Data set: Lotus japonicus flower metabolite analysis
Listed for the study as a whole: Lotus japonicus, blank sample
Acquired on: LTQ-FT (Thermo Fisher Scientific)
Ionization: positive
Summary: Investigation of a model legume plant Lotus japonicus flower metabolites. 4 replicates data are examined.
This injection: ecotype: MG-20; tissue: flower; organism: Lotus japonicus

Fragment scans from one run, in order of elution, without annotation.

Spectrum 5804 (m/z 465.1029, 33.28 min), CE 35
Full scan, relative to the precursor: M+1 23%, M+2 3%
- Top (>50%): 303.151

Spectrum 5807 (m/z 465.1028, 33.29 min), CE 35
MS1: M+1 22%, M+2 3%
- Top (>50%): 303.083
- Mid (5-20%): 304.095

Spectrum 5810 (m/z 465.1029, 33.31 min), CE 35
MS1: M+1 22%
- Top (>50%): 303.138
- Mid (5-20%): 304.208

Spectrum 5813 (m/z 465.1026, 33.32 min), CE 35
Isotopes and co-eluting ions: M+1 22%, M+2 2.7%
- Top (>50%): 303.031

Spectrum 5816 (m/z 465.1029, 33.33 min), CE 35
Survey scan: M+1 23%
- Top (>50%): 303.050
- Low (<5%): 304.156

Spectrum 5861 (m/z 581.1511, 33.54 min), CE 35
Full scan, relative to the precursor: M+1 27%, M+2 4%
- Top (>50%): 449.001
- Mid (5-20%): 303.113 449.937 434.981

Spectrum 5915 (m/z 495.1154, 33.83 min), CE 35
- Top (>50%): 333.101
- Mid (5-20%): 334.108

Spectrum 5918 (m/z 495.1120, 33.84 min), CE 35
- Top (>50%): 333.091
- Mid (5-20%): 334.092

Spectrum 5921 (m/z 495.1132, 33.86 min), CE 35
- Top (>50%): 333.056
- Mid (5-20%): 334.087

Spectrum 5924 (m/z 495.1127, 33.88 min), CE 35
- Top (>50%): 333.123
- Mid (5-20%): 334.012

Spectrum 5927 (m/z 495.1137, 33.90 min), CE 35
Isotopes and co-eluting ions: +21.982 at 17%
- Top (>50%): 333.124
- Mid (5-20%): 334.151

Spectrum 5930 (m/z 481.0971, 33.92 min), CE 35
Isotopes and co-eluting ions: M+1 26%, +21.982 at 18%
- Top (>50%): 319.068
- Mid (5-20%): 320.065

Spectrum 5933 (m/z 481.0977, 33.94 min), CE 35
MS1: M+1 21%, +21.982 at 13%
- Top (>50%): 319.013
- Mid (5-20%): 320.048

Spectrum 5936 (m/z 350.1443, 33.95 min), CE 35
- Top (>50%): 332.056 230.968
- High (20-50%): 127.051 102.093 145.013
- Mid (5-20%): 333.169 105.008 303.068 212.973 249.116 109.004 314.036 159.124 232.079
- Low (<5%): 288.232

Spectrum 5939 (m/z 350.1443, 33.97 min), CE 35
- Top (>50%): 332.047 231.011 127.015
- High (20-50%): 102.070 144.919
- Mid (5-20%): 248.900 333.034 212.946 314.085 104.982 109.013 264.052 159.019 232.010 303.038 187.002

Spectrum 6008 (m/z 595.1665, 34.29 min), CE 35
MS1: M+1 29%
- Top (>50%): 432.948
- High (20-50%): 287.139 433.995
- Low (<5%): 288.110

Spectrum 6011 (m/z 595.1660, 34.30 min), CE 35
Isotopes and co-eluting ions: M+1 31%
- Top (>50%): 433.003
- High (20-50%): 287.121
- Mid (5-20%): 433.957
- Low (<5%): 288.100

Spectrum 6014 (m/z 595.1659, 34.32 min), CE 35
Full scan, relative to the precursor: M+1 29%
- Top (>50%): 432.967
- High (20-50%): 287.125 434.007
- Low (<5%): 288.092

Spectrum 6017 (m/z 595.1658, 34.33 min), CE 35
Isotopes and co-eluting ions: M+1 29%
- Top (>50%): 432.957
- High (20-50%): 287.087
- Mid (5-20%): 433.989

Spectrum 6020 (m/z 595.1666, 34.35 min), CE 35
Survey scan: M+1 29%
- Top (>50%): 433.002
- High (20-50%): 287.110 433.989
- Low (<5%): 288.099

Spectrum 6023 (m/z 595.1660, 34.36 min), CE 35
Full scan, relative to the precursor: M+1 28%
- Top (>50%): 432.975
- High (20-50%): 287.115
- Mid (5-20%): 433.972 288.042

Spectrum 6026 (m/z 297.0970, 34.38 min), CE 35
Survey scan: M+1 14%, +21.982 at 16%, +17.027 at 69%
- Top (>50%): 146.998
- Mid (5-20%): 279.090 250.045
- Low (<5%): 165.174

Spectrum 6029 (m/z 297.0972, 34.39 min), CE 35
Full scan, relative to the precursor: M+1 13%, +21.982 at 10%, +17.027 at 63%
- Top (>50%): 147.032
- High (20-50%): 279.097
- Mid (5-20%): 250.119

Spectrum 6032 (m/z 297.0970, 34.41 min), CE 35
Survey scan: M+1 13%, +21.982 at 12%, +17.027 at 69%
- Top (>50%): 147.032
- High (20-50%): 279.063
- Mid (5-20%): 250.087
- Low (<5%): 165.090

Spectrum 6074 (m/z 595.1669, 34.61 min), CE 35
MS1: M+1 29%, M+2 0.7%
- Top (>50%): 448.996
- Mid (5-20%): 303.088

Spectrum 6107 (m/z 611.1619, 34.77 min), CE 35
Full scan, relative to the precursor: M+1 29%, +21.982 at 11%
- Top (>50%): 287.139
- Mid (5-20%): 448.926

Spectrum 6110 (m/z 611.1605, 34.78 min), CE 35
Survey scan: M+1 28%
- Top (>50%): 287.099
- Mid (5-20%): 448.894

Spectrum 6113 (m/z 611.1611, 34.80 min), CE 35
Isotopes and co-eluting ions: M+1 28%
- Top (>50%): 287.118
- Mid (5-20%): 448.945

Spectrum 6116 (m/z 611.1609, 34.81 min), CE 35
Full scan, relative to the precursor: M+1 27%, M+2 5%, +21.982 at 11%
- Top (>50%): 287.108
- Mid (5-20%): 448.975

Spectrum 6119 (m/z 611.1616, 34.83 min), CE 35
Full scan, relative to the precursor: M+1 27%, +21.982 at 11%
- Top (>50%): 287.081
- Mid (5-20%): 448.900

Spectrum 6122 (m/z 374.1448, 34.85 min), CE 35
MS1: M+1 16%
- Top (>50%): 338.878
- High (20-50%): 320.828 127.028
- Mid (5-20%): 216.893 303.094 231.065 249.069 248.130 340.095 199.191 327.248 234.928 321.988 328.182 265.998 189.154
- Low (<5%): 171.056 320.224

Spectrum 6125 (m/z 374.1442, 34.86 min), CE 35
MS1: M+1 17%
- Top (>50%): 338.888
- High (20-50%): 320.966 127.090 230.937 327.144 216.967
- Mid (5-20%): 248.904 303.082 339.873 320.355 338.232 266.047 328.120 194.889 234.892 321.960 247.900 199.027 171.109 189.117
- Low (<5%): 145.052

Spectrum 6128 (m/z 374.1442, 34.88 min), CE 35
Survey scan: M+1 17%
- Top (>50%): 338.846
- High (20-50%): 320.896 127.030 327.178 217.035
- Mid (5-20%): 230.965 249.054 328.148 234.900 302.982 339.849 194.939 321.990 266.083 199.107 248.051 189.051
- Low (<5%): 320.231 329.064 171.014

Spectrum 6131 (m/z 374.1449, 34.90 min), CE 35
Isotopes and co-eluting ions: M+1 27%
- Top (>50%): 338.821
- High (20-50%): 320.973 327.153 127.026 230.943 217.102
- Mid (5-20%): 328.136 248.981 339.920 303.036 234.886 248.160 195.058 266.080 320.259 199.033 322.007 171.211
- Low (<5%): 329.113

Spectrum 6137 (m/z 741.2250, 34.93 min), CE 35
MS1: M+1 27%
- Top (>50%): 433.030 287.046 594.988
- High (20-50%): 578.980
- Low (<5%): 594.385

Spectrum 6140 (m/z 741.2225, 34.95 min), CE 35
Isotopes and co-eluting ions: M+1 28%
- Top (>50%): 287.090 432.989 594.910
- Mid (5-20%): 579.027
- Low (<5%): 329.167

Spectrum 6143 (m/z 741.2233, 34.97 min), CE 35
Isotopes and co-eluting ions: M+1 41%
- Top (>50%): 433.032 287.122 595.002
- High (20-50%): 578.902
- Low (<5%): 329.116 415.040

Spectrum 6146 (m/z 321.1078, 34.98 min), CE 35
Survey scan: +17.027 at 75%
- Top (>50%): 303.104 275.104 285.008
- Mid (5-20%): 304.145 286.044 276.183 188.170 205.078

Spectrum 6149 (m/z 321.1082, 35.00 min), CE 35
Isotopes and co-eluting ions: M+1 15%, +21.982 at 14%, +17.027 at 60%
- Top (>50%): 302.997 275.118 285.114
- Mid (5-20%): 304.164 276.208 205.122 188.076 286.163

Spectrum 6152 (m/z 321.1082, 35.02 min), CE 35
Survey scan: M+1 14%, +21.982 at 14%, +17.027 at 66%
- Top (>50%): 303.062 275.108 285.089
- Mid (5-20%): 304.126 286.202 276.105 205.155 188.193 130.125

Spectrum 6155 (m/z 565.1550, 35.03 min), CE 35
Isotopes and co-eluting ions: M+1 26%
- Top (>50%): 433.013
- Mid (5-20%): 287.082 419.043 433.956

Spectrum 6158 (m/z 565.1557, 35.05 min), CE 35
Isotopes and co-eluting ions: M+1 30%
- Top (>50%): 433.002
- Mid (5-20%): 287.072 434.011 419.028

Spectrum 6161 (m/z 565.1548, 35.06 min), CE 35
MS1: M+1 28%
- Top (>50%): 432.963
- Mid (5-20%): 287.167 434.118 418.996

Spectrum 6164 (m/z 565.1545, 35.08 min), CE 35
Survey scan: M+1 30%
- Top (>50%): 432.996
- Mid (5-20%): 287.160 434.053 419.056

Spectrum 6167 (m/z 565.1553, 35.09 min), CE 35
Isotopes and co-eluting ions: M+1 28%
- Top (>50%): 432.988
- Mid (5-20%): 287.147 434.021 419.042

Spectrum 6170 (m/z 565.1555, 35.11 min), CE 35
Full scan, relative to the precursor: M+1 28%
- Top (>50%): 432.965
- Mid (5-20%): 287.100 433.966 419.038

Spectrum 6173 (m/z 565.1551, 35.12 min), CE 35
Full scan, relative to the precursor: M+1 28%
- Top (>50%): 432.993
- Mid (5-20%): 287.046 434.069 419.035

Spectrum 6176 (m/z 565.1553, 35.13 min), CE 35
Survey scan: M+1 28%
- Top (>50%): 432.973
- Mid (5-20%): 287.080 434.030 419.043

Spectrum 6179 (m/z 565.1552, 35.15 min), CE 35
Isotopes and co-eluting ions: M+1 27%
- Top (>50%): 433.041
- Mid (5-20%): 287.113 434.017 419.085

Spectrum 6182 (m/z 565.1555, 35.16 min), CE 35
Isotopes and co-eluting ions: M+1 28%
- Top (>50%): 432.986
- Mid (5-20%): 287.109 433.979 419.091

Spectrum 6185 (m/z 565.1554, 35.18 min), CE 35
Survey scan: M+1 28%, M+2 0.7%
- Top (>50%): 433.018
- Mid (5-20%): 287.131 434.069 418.992
